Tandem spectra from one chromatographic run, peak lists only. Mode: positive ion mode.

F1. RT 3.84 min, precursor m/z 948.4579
(187.1138,126)
(217.0819,200)
(227.0663,521)
(228.0715,145)
(245.0766,272)
(288.1208,179)
(301.1486,308)
(316.1128,977)
(387.1502,999)
(388.1514,169)
(486.2185,129)
(502.1911,127)
(853.4299,134)
(934.9644,126)

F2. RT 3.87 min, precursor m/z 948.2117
(132.0996,270)
(185.0919,242)
(187.0687,330)
(213.0838,393)
(219.1321,335)
(227.0661,494)
(245.0785,409)
(288.1171,439)
(301.1496,383)
(316.1111,999)
(326.1708,453)
(357.1679,243)
(387.1507,604)
(388.1567,349)

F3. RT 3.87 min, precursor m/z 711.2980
(102.0559,264)
(106.0509,270)
(129.1020,999)
(132.1040,343)
(159.1102,295)
(185.0904,603)
(187.0730,322)
(213.0916,659)
(219.1341,537)
(226.1165,400)
(244.1277,489)
(278.1169,345)
(313.1890,303)
(326.1653,272)

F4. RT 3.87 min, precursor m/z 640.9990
(123.9915,221)
(158.9316,128)
(173.0882,187)
(227.0639,176)
(354.1946,179)
(446.2267,185)
(518.1353,128)
(597.2212,155)
(599.9576,187)
(602.0196,999)
(603.0429,300)
(618.5899,147)
(622.0375,142)
(632.6072,130)

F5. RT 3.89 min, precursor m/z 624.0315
(331.9539,21)
(393.9700,27)
(455.9861,26)
(475.9929,27)
(477.9875,52)
(540.0051,112)
(558.0154,31)
(622.0290,999)
(624.0324,25)

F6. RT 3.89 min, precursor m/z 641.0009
(145.1509,361)
(177.0884,361)
(183.1494,763)
(187.0752,811)
(395.9736,413)
(413.9650,455)
(455.9839,408)
(518.0131,999)
(555.3198,580)
(562.0156,439)
(582.0083,842)
(602.0170,863)
(603.0139,555)
(610.6809,377)

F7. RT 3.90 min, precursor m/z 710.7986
(102.0514,333)
(129.1019,999)
(130.1034,245)
(141.0616,226)
(183.1486,277)
(185.0890,460)
(209.0888,234)
(213.0900,301)
(217.0802,206)
(240.1350,584)
(243.1458,198)
(244.1271,254)
(308.1606,215)
(313.1872,260)

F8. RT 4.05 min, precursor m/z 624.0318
(393.9717,27)
(415.9735,25)
(455.9863,32)
(475.9926,35)
(477.9874,58)
(540.0063,122)
(558.0156,45)
(622.0289,999)
(624.0325,28)

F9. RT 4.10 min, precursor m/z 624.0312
(331.9557,20)
(393.9693,32)
(415.9709,20)
(455.9872,22)
(475.9928,25)
(477.9893,45)
(540.0052,111)
(541.0057,20)
(558.0148,48)
(622.0286,999)
(624.0303,21)

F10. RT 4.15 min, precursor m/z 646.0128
(173.1275,176)
(241.0819,122)
(257.1150,142)
(409.2204,129)
(420.7136,131)
(448.7484,126)
(467.9937,124)
(480.2528,124)
(497.0667,124)
(506.5312,133)
(538.3657,138)
(587.4803,128)
(589.9479,129)
(644.0034,999)

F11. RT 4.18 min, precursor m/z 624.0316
(393.9703,25)
(413.9764,24)
(455.9869,24)
(475.9932,29)
(477.9890,52)
(540.0055,127)
(558.0140,50)
(622.0284,999)
(624.0352,24)

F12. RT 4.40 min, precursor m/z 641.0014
(136.0792,456)
(199.0809,249)
(201.1440,211)
(244.1322,246)
(296.1329,255)
(448.7527,211)
(454.0253,233)
(543.0722,265)
(554.3047,211)
(577.4037,239)
(582.0197,227)
(602.0233,999)
(622.0245,255)
(630.9963,268)

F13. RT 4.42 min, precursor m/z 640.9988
(141.1045,199)
(147.0175,204)
(226.1454,276)
(290.0986,199)
(319.9933,210)
(393.9823,201)
(455.9873,268)
(471.2067,210)
(544.0748,212)
(544.4598,204)
(581.2550,218)
(582.0124,304)
(592.2902,196)
(602.0189,999)

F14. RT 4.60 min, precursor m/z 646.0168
(136.0886,110)
(144.1265,118)
(341.8907,110)
(350.6901,107)
(391.0799,104)
(492.6927,137)
(497.8127,124)
(512.5828,138)
(513.6152,105)
(531.1910,116)
(550.2476,127)
(574.2473,121)
(624.8077,112)
(644.0074,999)

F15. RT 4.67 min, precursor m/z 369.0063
(173.9482,527)
(247.9275,999)
(272.0797,484)
(286.9347,559)
(287.9604,614)
(307.9687,453)
(310.8918,527)
(311.0147,527)
(311.9602,465)
(313.2042,608)
(313.9444,602)
(316.1778,478)
(331.9474,763)
(355.9502,465)

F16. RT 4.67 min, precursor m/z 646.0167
(110.0698,155)
(129.1020,155)
(169.1339,114)
(182.0837,126)
(231.1074,167)
(260.1493,107)
(359.2654,117)
(387.6830,114)
(478.1750,120)
(514.8157,110)
(542.9565,107)
(603.0150,104)
(625.6439,112)
(644.0132,999)

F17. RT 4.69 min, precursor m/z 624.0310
(331.9538,27)
(393.9717,27)
(413.9760,21)
(415.9714,25)
(455.9846,31)
(475.9941,27)
(477.9891,53)
(540.0048,123)
(541.0087,21)
(558.0157,48)
(622.0284,999)
(624.0315,33)

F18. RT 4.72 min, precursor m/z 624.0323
(393.9714,27)
(415.9728,24)
(455.9852,22)
(475.9930,38)
(477.9870,64)
(540.0054,136)
(541.0096,22)
(558.0132,50)
(622.0283,999)
(624.0302,36)

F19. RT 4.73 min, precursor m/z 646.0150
(129.1032,96)
(215.1314,97)
(262.9268,96)
(361.0933,88)
(361.6646,96)
(389.1340,101)
(411.2440,91)
(471.1419,96)
(503.8474,103)
(516.7047,95)
(531.0211,89)
(562.0086,97)
(565.7846,115)
(644.0097,999)

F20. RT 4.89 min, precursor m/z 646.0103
(185.1608,138)
(195.0773,99)
(330.1334,107)
(369.6718,113)
(431.8904,115)
(510.1841,109)
(517.6056,103)
(519.1779,109)
(530.0908,109)
(547.7668,103)
(592.3870,104)
(622.0290,99)
(630.3120,99)
(644.0096,999)

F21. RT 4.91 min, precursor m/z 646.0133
(101.0641,141)
(147.1165,136)
(192.9757,145)
(240.1126,166)
(383.7196,166)
(520.2349,138)
(537.2663,160)
(550.9713,192)
(552.4531,141)
(561.1172,160)
(573.7131,156)
(594.2871,156)
(639.3727,145)
(644.0087,999)

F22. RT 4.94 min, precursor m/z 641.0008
(127.0485,155)
(129.1001,145)
(136.0802,145)
(187.1484,149)
(287.1437,151)
(419.2414,142)
(441.2004,187)
(582.0161,151)
(600.3478,149)
(602.0175,999)
(603.0312,181)
(605.8560,151)
(619.9719,164)
(629.6725,179)

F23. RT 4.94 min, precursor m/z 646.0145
(120.0776,94)
(129.0664,94)
(129.0980,142)
(200.1044,94)
(283.1412,92)
(339.7928,94)
(341.1736,101)
(481.4270,98)
(528.8176,94)
(531.7739,112)
(551.1349,91)
(575.8030,101)
(630.3268,91)
(644.0041,999)

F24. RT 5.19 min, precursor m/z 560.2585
(175.1445,121)
(191.0345,117)
(244.0949,145)
(255.2103,119)
(300.8988,121)
(338.8396,128)
(369.1631,117)
(400.2123,140)
(412.2299,135)
(471.4964,130)
(491.5140,128)
(524.2626,121)
(558.2247,179)
(560.2609,999)

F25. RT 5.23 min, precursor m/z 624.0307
(393.9695,29)
(413.9765,21)
(455.9861,30)
(475.9931,31)
(477.9888,47)
(540.0045,146)
(541.0082,20)
(558.0155,41)
(622.0281,999)
(624.0328,26)

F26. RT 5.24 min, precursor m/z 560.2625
(143.0485,174)
(183.1190,162)
(237.1284,157)
(243.1009,155)
(329.1902,166)
(363.1271,159)
(417.1723,140)
(443.1882,155)
(477.0440,140)
(499.1722,162)
(523.2308,140)
(549.0063,168)
(558.2360,149)
(560.2594,999)

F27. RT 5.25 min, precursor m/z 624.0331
(393.9702,35)
(413.9785,34)
(415.9725,25)
(455.9869,30)
(475.9924,35)
(477.9894,58)
(540.0057,116)
(558.0150,48)
(622.0282,999)
(624.0312,22)

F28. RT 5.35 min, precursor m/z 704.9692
(110.0702,215)
(129.1014,999)
(136.0759,305)
(169.0972,194)
(186.1212,230)
(187.1453,310)
(214.1524,296)
(243.0801,190)
(244.1315,212)
(251.1451,198)
(260.1039,510)
(373.1863,184)
(644.0193,197)
(669.4068,194)

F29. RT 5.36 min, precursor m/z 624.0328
(393.9697,28)
(415.9726,25)
(455.9889,28)
(475.9920,28)
(477.9885,57)
(540.0064,124)
(541.0072,22)
(558.0159,43)
(622.0291,999)
(624.0307,32)

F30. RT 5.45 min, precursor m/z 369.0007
(131.0001,757)
(183.9523,704)
(229.9198,999)
(258.9983,715)
(271.9354,873)
(277.0959,757)
(282.9539,778)
(284.8888,799)
(289.9477,862)
(292.9805,747)
(309.0000,936)
(309.9838,768)
(331.9549,946)
(341.2473,704)

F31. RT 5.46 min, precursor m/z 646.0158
(120.0739,179)
(129.0997,189)
(136.0735,206)
(206.1031,137)
(261.1583,186)
(270.1642,133)
(366.2591,142)
(494.8334,135)
(496.0250,133)
(535.2480,133)
(539.4427,137)
(555.1653,133)
(613.3104,142)
(644.0103,999)

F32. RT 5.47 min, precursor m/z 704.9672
(120.0795,346)
(129.1012,999)
(136.0755,388)
(149.0723,341)
(186.1232,295)
(187.1430,492)
(215.1359,311)
(243.0779,278)
(244.0933,241)
(251.1466,240)
(260.1049,486)
(286.0999,260)
(373.1920,260)
(644.0129,245)

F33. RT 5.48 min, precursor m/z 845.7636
(129.1017,643)
(136.0754,298)
(149.0723,250)
(186.1262,265)
(187.1413,378)
(215.1414,225)
(242.1533,317)
(243.0762,273)
(243.1321,247)
(260.1063,999)
(304.1162,235)
(373.1830,421)
(401.1599,287)
(732.9375,470)

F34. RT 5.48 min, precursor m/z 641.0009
(102.0577,277)
(119.0442,196)
(120.0872,199)
(129.0987,274)
(214.9184,196)
(226.0765,201)
(226.1200,201)
(262.1209,201)
(508.8098,201)
(583.2775,187)
(602.0201,999)
(603.0297,201)
(619.9617,204)
(622.0145,341)

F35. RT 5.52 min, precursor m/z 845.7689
(129.1017,999)
(143.1199,292)
(169.1339,278)
(173.1289,295)
(186.1231,369)
(188.1473,290)
(260.1045,777)
(262.0950,282)
(300.1162,322)
(304.1105,278)
(373.1898,389)
(401.1655,391)
(569.3336,271)
(654.3709,282)

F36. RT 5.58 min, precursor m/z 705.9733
(120.0798,482)
(129.1017,999)
(136.0751,591)
(175.1191,463)
(181.0971,410)
(186.1220,306)
(187.1425,630)
(214.1559,306)
(215.1378,549)
(240.1290,333)
(244.0914,343)
(260.1040,545)
(261.1561,304)
(644.0142,402)

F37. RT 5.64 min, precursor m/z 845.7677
(102.0535,257)
(110.0691,369)
(120.0795,294)
(129.1019,999)
(136.0750,356)
(149.0728,261)
(159.0911,452)
(187.1430,371)
(235.1086,384)
(260.1042,415)
(344.1490,246)
(622.0349,294)
(747.4107,242)
(797.4837,244)

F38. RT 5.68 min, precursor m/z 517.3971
(122.0733,92)
(189.1577,89)
(192.9235,103)
(323.2164,109)
(330.8609,98)
(388.1887,88)
(393.9110,86)
(412.3194,200)
(430.3281,127)
(433.1984,111)
(448.3408,559)
(449.3325,95)
(473.0233,106)
(517.3988,999)

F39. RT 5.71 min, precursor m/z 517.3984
(105.0666,319)
(126.0188,149)
(159.1125,214)
(199.1467,153)
(227.1463,189)
(319.2404,185)
(337.2519,257)
(430.3327,347)
(432.3375,158)
(448.3414,560)
(449.3394,311)
(462.2665,185)
(463.2602,148)
(517.3991,999)

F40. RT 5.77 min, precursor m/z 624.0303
(393.9688,35)
(413.9743,22)
(415.9711,22)
(455.9837,23)
(475.9938,25)
(477.9882,48)
(540.0052,127)
(558.0164,45)
(622.0287,999)
(624.0307,30)

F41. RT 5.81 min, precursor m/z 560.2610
(337.2481,123)
(366.3201,61)
(404.1141,63)
(459.4914,64)
(488.2460,72)
(506.2336,143)
(507.2314,77)
(508.2351,61)
(524.2391,111)
(540.2291,74)
(542.2557,65)
(556.2366,67)
(558.2437,107)
(560.2612,999)

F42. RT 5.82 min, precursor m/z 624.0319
(393.9706,24)
(475.9938,26)
(477.9873,45)
(540.0054,128)
(558.0157,41)
(622.0289,999)
(624.0354,36)

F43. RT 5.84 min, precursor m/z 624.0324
(331.9542,20)
(393.9689,32)
(455.9863,25)
(475.9944,32)
(477.9877,52)
(540.0049,120)
(541.0074,21)
(558.0161,39)
(622.0284,999)
(624.0332,24)

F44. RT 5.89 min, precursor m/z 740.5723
(104.0519,262)
(120.0797,555)
(129.1012,999)
(130.0625,246)
(159.0930,215)
(181.0983,201)
(214.1605,213)
(227.1188,243)
(296.1402,267)
(302.1347,236)
(417.1824,224)
(559.7705,203)
(610.0571,196)
(613.8036,201)

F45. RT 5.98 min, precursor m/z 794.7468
(120.0798,976)
(129.1012,999)
(136.0751,307)
(146.0639,815)
(157.0970,321)
(188.1496,344)
(215.1380,694)
(243.1344,375)
(263.1307,431)
(342.1323,500)
(574.8536,570)
(717.4399,352)
(717.9291,396)
(774.4814,325)

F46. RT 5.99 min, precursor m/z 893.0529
(103.0527,217)
(104.0517,224)
(120.0795,852)
(129.1031,999)
(136.0744,343)
(146.0631,271)
(171.1144,216)
(243.1355,220)
(288.1005,278)
(387.1883,262)
(631.3919,233)
(717.4352,292)
(717.9255,219)
(824.4978,238)

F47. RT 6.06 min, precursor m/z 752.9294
(120.0797,999)
(129.0664,191)
(129.1022,382)
(136.0762,662)
(171.1103,196)
(187.1425,191)
(195.1182,178)
(225.1226,275)
(237.1280,209)
(404.2526,215)
(439.2131,210)
(452.2058,198)
(699.3752,178)
(740.3857,201)

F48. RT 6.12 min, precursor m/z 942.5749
(103.0562,329)
(120.0802,999)
(129.0995,662)
(136.0743,500)
(159.0857,436)
(185.0878,252)
(197.1269,276)
(201.1250,499)
(235.0972,258)
(330.1401,274)
(348.1519,326)
(535.2919,313)
(544.9435,265)
(581.2809,245)

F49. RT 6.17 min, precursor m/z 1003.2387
(120.0797,999)
(129.0996,252)
(173.1287,230)
(230.1178,241)
(233.1300,283)
(265.1148,301)
(277.1172,283)
(300.1507,308)
(329.1833,272)
(358.1323,234)
(499.2664,230)
(527.2723,248)
(702.8690,225)
(922.0120,234)

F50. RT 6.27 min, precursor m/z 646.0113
(101.0662,179)
(141.0656,92)
(226.1604,98)
(239.1147,107)
(264.9511,95)
(272.8914,93)
(298.2158,98)
(369.1902,90)
(378.8120,92)
(401.1967,114)
(450.1878,101)
(468.3000,101)
(521.8709,96)
(644.0134,999)

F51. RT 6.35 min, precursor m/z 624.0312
(331.9538,24)
(393.9721,40)
(413.9749,22)
(415.9740,25)
(455.9837,30)
(475.9911,32)
(477.9886,48)
(540.0046,125)
(541.0094,22)
(558.0145,45)
(622.0284,999)
(624.0357,34)

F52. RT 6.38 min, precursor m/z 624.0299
(331.9524,21)
(393.9694,34)
(455.9863,33)
(475.9951,34)
(477.9878,45)
(540.0048,124)
(558.0134,43)
(622.0286,999)

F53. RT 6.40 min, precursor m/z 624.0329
(393.9709,31)
(415.9735,21)
(455.9844,30)
(475.9931,33)
(477.9880,50)
(540.0057,139)
(541.0083,23)
(558.0158,46)
(622.0287,999)
(624.0326,26)

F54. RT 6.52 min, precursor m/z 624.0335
(393.9693,28)
(415.9717,21)
(455.9873,23)
(475.9932,29)
(477.9891,41)
(540.0062,107)
(541.0078,20)
(558.0149,41)
(622.0294,999)
(624.0324,30)

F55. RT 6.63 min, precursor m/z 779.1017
(104.0520,135)
(110.0680,286)
(120.0818,144)
(129.1015,999)
(130.1006,139)
(157.0604,142)
(167.0787,145)
(197.1262,143)
(209.0901,142)
(213.0877,145)
(226.1175,134)
(260.1044,149)
(312.1915,160)
(459.7299,135)

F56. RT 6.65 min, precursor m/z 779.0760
(102.0540,253)
(110.0704,343)
(129.1016,999)
(130.1028,206)
(136.0731,324)
(146.0626,174)
(201.1230,174)
(213.1248,156)
(239.1441,170)
(240.1385,376)
(244.1285,201)
(266.1240,190)
(372.1701,161)
(513.2833,180)

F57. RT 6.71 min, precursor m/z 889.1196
(102.0563,369)
(120.0815,555)
(121.0799,369)
(129.1011,999)
(136.0756,480)
(155.0822,419)
(199.1794,463)
(237.0909,328)
(245.1287,333)
(268.1711,302)
(433.1957,363)
(715.3177,314)
(772.3559,366)
(879.4046,302)

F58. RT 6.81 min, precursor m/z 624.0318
(393.9701,33)
(415.9709,28)
(455.9883,31)
(475.9932,38)
(477.9888,56)
(540.0052,130)
(541.0054,22)
(558.0165,52)
(622.0289,999)
(624.0344,23)

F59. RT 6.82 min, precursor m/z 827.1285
(102.0543,371)
(120.0799,418)
(129.1028,999)
(136.0767,510)
(143.1186,412)
(159.0930,571)
(169.0939,448)
(169.1316,371)
(173.1266,377)
(183.1519,374)
(197.1260,366)
(201.1221,640)
(493.2853,369)
(794.4238,379)

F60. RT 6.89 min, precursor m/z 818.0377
(120.0807,456)
(129.1042,999)
(173.1273,430)
(200.1406,433)
(227.1100,271)
(228.1353,446)
(240.1320,336)
(265.1616,297)
(311.2078,274)
(484.2647,325)
(543.3184,274)
(600.2666,274)
(602.0246,318)
(685.3953,261)

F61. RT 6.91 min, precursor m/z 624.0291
(393.9696,38)
(415.9700,25)
(455.9837,30)
(475.9951,34)
(477.9879,55)
(540.0052,150)
(541.0072,29)
(558.0157,46)
(622.0287,999)
(624.0351,27)

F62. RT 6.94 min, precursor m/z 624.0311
(393.9684,35)
(455.9881,27)
(475.9937,24)
(477.9878,38)
(540.0050,120)
(558.0151,43)
(622.0288,999)
(624.0321,30)

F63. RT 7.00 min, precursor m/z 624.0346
(393.9712,28)
(415.9713,23)
(455.9888,24)
(475.9926,27)
(477.9895,47)
(540.0040,116)
(558.0157,44)
(622.0287,999)
(624.0319,23)

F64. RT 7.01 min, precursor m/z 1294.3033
(110.0748,269)
(120.0802,320)
(129.1021,357)
(216.0993,318)
(229.0773,339)
(244.0896,845)
(246.1081,385)
(328.1517,425)
(357.1394,999)
(357.1759,731)
(358.1420,331)
(470.2285,350)
(571.2674,327)
(1011.0988,322)

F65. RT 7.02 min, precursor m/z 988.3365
(102.0537,432)
(120.0811,873)
(129.1011,946)
(133.0621,421)
(136.0735,686)
(201.1209,430)
(216.0984,452)
(227.1035,624)
(229.0900,516)
(244.0908,999)
(246.1070,622)
(357.1408,549)
(357.1765,384)
(581.2759,381)

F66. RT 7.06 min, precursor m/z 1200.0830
(101.0682,212)
(120.0800,286)
(218.1466,219)
(229.0834,339)
(244.0928,999)
(246.1101,402)
(254.1429,239)
(312.1491,195)
(357.1417,446)
(358.1397,353)
(442.2265,256)
(450.2417,204)
(470.2280,252)
(571.2796,195)

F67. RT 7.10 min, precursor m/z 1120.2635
(120.0799,559)
(129.1038,508)
(197.1293,265)
(199.1051,340)
(217.1387,487)
(227.1011,281)
(229.0802,402)
(244.0914,999)
(246.1103,289)
(277.1219,269)
(357.1380,363)
(425.1976,298)
(470.2260,379)
(488.2001,287)

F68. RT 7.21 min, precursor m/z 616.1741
(129.1017,98)
(205.0928,105)
(293.2052,108)
(430.8032,92)
(440.2644,99)
(471.0470,91)
(499.1698,144)
(543.1404,106)
(557.1548,642)
(558.1609,162)
(559.1636,101)
(572.2744,91)
(614.1808,105)
(616.1732,999)

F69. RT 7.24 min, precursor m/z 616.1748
(354.7604,42)
(414.7952,45)
(498.1452,72)
(499.1410,49)
(506.8181,40)
(543.1405,66)
(555.1682,73)
(556.1901,46)
(557.1606,605)
(558.1650,173)
(558.3871,39)
(559.1597,61)
(614.1753,89)
(616.1739,999)

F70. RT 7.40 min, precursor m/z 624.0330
(393.9687,31)
(413.9762,27)
(455.9872,27)
(475.9924,31)
(477.9888,50)
(540.0062,112)
(558.0157,43)
(622.0284,999)
(624.0316,20)

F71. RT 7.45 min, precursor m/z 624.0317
(393.9698,33)
(413.9755,31)
(455.9852,22)
(475.9930,29)
(477.9887,54)
(540.0045,130)
(558.0159,46)
(622.0286,999)
(624.0319,31)

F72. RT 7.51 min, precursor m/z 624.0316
(393.9689,26)
(415.9716,25)
(475.9943,33)
(477.9886,47)
(540.0054,161)
(558.0153,38)
(622.0289,999)
(624.0321,28)

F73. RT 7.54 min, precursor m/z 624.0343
(393.9713,25)
(415.9714,21)
(455.9853,21)
(475.9915,29)
(477.9878,40)
(540.0046,123)
(558.0155,43)
(622.0290,999)
(624.0373,22)

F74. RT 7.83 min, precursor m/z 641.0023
(110.0699,618)
(167.9842,545)
(212.1122,563)
(226.9527,654)
(250.9427,618)
(326.9988,590)
(395.4491,781)
(437.2069,681)
(449.7530,563)
(466.0676,545)
(519.0061,536)
(525.4871,599)
(602.0213,999)
(603.0334,554)

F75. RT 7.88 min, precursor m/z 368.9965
(113.0019,608)
(114.9204,533)
(120.9742,766)
(168.0022,563)
(188.9170,804)
(201.8850,579)
(265.1456,541)
(270.9734,721)
(271.9290,999)
(274.9353,714)
(276.9846,826)
(288.9800,886)
(353.9404,646)
(359.2541,556)

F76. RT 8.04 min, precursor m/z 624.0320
(393.9713,28)
(413.9762,24)
(455.9870,33)
(475.9902,30)
(477.9886,44)
(540.0059,145)
(541.0073,23)
(558.0170,45)
(622.0291,999)
(624.0312,22)

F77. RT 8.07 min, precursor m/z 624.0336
(393.9703,27)
(413.9773,21)
(455.9847,32)
(475.9940,34)
(477.9895,61)
(540.0054,123)
(558.0137,42)
(622.0291,999)
(624.0315,30)

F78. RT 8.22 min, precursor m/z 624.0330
(331.9513,24)
(393.9708,38)
(455.9848,23)
(475.9929,30)
(477.9887,54)
(540.0063,108)
(541.0068,25)
(558.0139,47)
(622.0286,999)
(624.0323,27)

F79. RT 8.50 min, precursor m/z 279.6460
(104.1053,587)
(112.9891,601)
(118.9209,500)
(125.0013,560)
(136.9294,589)
(154.9428,279)
(162.9452,482)
(180.9561,539)
(182.9571,279)
(184.0745,926)
(192.9570,999)
(210.9670,463)
(216.9742,536)
(240.0982,340)

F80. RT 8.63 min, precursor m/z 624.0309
(393.9688,32)
(455.9876,22)
(475.9931,20)
(477.9869,46)
(540.0048,114)
(558.0169,41)
(622.0287,999)
(624.0330,23)

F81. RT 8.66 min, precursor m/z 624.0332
(393.9696,34)
(455.9879,26)
(475.9955,33)
(477.9882,60)
(540.0043,120)
(541.0086,23)
(558.0153,48)
(622.0288,999)
(624.0355,21)

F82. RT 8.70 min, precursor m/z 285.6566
(104.1068,367)
(112.9911,268)
(118.9177,138)
(124.9986,216)
(130.9989,96)
(136.9300,213)
(154.9398,191)
(162.9463,256)
(166.0604,109)
(180.9566,126)
(184.0726,999)
(192.9557,160)
(210.9655,127)
(226.0162,137)

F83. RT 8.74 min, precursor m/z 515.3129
(48.0377,40)
(104.1068,338)
(146.9816,237)
(176.9933,47)
(184.0721,61)
(254.9906,41)
(308.9487,41)
(313.2731,269)
(415.2184,56)
(459.2454,999)
(460.2552,83)
(478.2657,42)
(478.3292,55)
(515.3069,68)

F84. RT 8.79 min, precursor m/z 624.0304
(331.9545,20)
(393.9703,27)
(415.9731,35)
(455.9878,31)
(475.9919,33)
(477.9894,66)
(540.0052,139)
(541.0090,23)
(558.0164,50)
(622.0293,999)
(624.0326,25)

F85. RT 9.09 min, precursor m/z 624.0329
(393.9708,24)
(475.9940,31)
(477.9889,49)
(540.0046,108)
(558.0180,50)
(622.0286,999)
(624.0357,27)

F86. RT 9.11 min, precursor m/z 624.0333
(393.9720,23)
(413.9761,25)
(455.9888,24)
(475.9940,33)
(477.9889,40)
(540.0067,130)
(541.0056,23)
(558.0167,37)
(622.0287,999)
(624.0342,31)

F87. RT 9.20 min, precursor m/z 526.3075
(117.0897,92)
(140.9664,94)
(184.0725,111)
(220.9382,176)
(295.2025,92)
(316.9359,97)
(329.3061,100)
(341.3044,999)
(342.3052,329)
(357.8601,94)
(384.9881,114)
(399.8943,104)
(436.8307,94)
(490.0287,106)

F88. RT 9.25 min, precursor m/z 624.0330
(393.9702,28)
(415.9707,29)
(455.9865,23)
(475.9950,22)
(477.9889,50)
(540.0048,121)
(558.0160,39)
(622.0283,999)
(624.0325,20)

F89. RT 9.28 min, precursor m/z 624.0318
(393.9702,32)
(413.9768,29)
(415.9732,21)
(455.9871,20)
(475.9917,25)
(477.9902,47)
(540.0058,140)
(558.0173,56)
(622.0287,999)
(624.0312,26)

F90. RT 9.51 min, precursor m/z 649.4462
(107.9629,109)
(145.0601,119)
(184.0698,183)
(241.9547,119)
(318.1206,124)
(324.8864,122)
(356.9612,117)
(388.3227,132)
(440.8377,111)
(467.5644,114)
(499.2078,112)
(508.9766,107)
(524.3021,119)
(649.4492,999)

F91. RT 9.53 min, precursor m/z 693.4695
(220.9326,93)
(335.9341,60)
(353.0614,56)
(360.8749,59)
(470.2104,67)
(536.6045,61)
(538.0761,55)
(586.0452,62)
(592.7370,56)
(622.0240,109)
(650.4729,59)
(658.9976,60)
(680.2921,58)
(693.4759,999)

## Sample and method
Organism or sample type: Mus musculus
Instrument: maXis
Preparation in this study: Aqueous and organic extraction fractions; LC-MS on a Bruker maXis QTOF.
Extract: aqueous
Study: Mouse dataset
MassIVE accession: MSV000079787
